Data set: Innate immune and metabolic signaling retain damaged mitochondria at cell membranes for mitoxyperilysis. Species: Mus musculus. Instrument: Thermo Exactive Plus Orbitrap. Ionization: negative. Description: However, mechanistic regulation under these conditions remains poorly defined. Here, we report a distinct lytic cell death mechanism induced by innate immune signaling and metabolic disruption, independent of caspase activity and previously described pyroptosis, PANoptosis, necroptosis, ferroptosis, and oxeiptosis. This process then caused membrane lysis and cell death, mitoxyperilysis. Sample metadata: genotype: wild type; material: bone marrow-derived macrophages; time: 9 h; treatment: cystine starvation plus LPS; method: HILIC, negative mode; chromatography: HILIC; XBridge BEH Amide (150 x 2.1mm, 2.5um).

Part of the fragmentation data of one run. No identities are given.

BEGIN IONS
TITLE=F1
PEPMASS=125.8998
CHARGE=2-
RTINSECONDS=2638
125.8999 100
125.9290 5
126.0559 1
END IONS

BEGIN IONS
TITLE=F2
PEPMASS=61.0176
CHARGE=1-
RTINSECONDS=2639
60.9926 1
61.0176 100
END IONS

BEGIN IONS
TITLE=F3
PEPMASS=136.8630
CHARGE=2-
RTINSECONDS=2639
59.0133 9
73.1146 1
74.1227 1
74.3822 1
76.9697 1
81.1386 1
82.4838 1
87.7897 1
91.7719 1
92.9770 9
93.0344 1
94.9805 7
95.9544 1
122.5172 1
136.8629 100
151.3822 1
END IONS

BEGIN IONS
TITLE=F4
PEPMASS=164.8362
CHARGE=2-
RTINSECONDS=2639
53.3367 1
54.6708 1
56.8403 1
60.6991 1
75.6535 1
80.1183 1
89.1950 1
89.8461 1
96.5790 1
121.0294 2
124.5697 1
135.0615 1
147.7748 1
149.0096 2
159.4377 1
164.8361 100
166.4958 1
END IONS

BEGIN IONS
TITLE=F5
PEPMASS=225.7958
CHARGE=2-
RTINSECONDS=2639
123.9022 25
125.9000 100
127.8974 28
146.0699 2
167.6365 2
176.9290 2
225.7957 25
END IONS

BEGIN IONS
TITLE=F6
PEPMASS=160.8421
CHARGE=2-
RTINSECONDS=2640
123.9022 1
125.8999 2
145.8907 2
160.8422 100
END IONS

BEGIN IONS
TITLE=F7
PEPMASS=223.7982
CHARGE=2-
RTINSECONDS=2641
123.9021 100
125.8999 77
126.0562 10
223.7983 23
END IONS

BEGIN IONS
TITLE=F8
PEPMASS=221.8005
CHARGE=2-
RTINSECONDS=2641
123.9021 100
221.8006 12
END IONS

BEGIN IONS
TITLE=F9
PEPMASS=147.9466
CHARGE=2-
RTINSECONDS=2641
103.9567 100
147.9467 3
END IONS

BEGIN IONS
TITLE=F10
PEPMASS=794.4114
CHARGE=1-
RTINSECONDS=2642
59.0133 100
END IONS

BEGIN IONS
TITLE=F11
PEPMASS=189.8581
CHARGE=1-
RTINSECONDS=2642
61.9878 24
143.8651 100
161.8759 35
189.8589 3
END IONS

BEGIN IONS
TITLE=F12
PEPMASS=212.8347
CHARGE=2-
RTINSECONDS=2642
114.9363 100
123.9021 30
212.8350 9
END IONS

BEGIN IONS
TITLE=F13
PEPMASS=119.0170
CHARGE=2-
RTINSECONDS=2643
60.9746 3
76.9697 38
94.9805 16
101.0065 3
117.0013 2
119.0170 100
137.0276 3
END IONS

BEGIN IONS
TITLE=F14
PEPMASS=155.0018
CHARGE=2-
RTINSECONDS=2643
54.4701 32
55.3492 30
56.9475 30
56.9922 33
57.0317 34
57.9751 100
59.0133 56
60.3749 29
70.2670 40
71.0820 37
81.2288 36
81.8236 33
82.3064 38
86.6579 37
109.5044 44
133.4311 39
139.8925 91
172.9579 51
END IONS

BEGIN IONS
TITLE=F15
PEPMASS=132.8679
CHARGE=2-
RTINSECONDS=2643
132.8679 100
132.9294 5
END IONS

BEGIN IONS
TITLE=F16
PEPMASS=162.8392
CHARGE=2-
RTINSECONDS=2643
55.8963 1
72.8785 1
97.4463 1
119.0502 1
162.8392 100
175.8062 1
END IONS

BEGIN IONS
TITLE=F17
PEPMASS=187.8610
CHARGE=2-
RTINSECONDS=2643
61.9878 18
141.8681 100
159.8788 36
187.8610 5
END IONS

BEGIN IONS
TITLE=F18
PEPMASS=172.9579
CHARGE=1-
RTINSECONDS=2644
76.9697 3
154.9475 100
172.9580 10
END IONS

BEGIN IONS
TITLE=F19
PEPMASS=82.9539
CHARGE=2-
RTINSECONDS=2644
66.9588 6
82.9539 100
END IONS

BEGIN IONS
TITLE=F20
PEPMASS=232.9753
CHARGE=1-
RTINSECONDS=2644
59.0133 100
188.9856 3
214.9142 47
END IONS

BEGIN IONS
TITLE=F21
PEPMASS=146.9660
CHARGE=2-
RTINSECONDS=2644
57.9751 13
61.9878 100
END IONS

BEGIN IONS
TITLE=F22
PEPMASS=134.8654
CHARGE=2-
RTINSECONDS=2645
134.8654 100
135.0313 1
135.0452 1
135.0505 1
END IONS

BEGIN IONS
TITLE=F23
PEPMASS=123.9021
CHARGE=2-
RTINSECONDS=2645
79.9571 1
123.9021 100
END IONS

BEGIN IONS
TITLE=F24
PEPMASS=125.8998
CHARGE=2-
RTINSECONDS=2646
125.8998 100
125.9289 5
126.0563 1
END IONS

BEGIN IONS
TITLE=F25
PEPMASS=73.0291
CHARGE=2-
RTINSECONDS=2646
50.8026 1
54.2992 1
58.2648 1
63.0130 1
67.0204 1
68.7919 1
73.0291 100
75.7101 1
END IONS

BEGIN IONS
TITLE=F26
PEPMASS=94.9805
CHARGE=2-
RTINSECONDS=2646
76.9697 100
94.9805 56
END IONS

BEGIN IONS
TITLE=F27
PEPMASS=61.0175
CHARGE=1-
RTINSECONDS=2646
60.9926 1
61.0176 100
END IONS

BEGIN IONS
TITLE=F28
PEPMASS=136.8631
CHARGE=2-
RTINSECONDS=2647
51.6400 1
59.0133 10
60.7611 1
65.8207 1
69.1095 1
73.7030 1
76.9695 1
78.4294 1
80.2875 1
81.6193 1
81.7534 1
90.6527 1
92.2320 1
92.9769 10
93.0344 2
94.9805 8
101.6633 1
109.5355 1
110.2527 1
119.0171 1
136.8629 100
154.9809 1
END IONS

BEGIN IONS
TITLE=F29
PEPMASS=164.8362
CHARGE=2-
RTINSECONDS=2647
51.7140 1
60.7021 1
63.1582 1
72.7596 1
80.8540 1
81.4818 1
86.8972 2
109.8399 1
121.0294 3
121.0657 2
131.9067 1
149.0097 3
149.2810 1
164.8360 100
180.3987 2
END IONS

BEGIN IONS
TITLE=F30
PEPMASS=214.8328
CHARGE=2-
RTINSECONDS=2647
79.0940 2
102.9040 2
114.9363 100
115.5136 2
116.4048 2
116.9345 59
122.8942 16
123.9020 19
124.8500 2
125.8998 21
126.0560 9
129.6456 2
131.5845 2
139.4145 2
148.2862 2
153.1287 3
168.8867 4
186.8981 9
200.4568 2
202.4295 2
214.8329 15
219.4910 3
END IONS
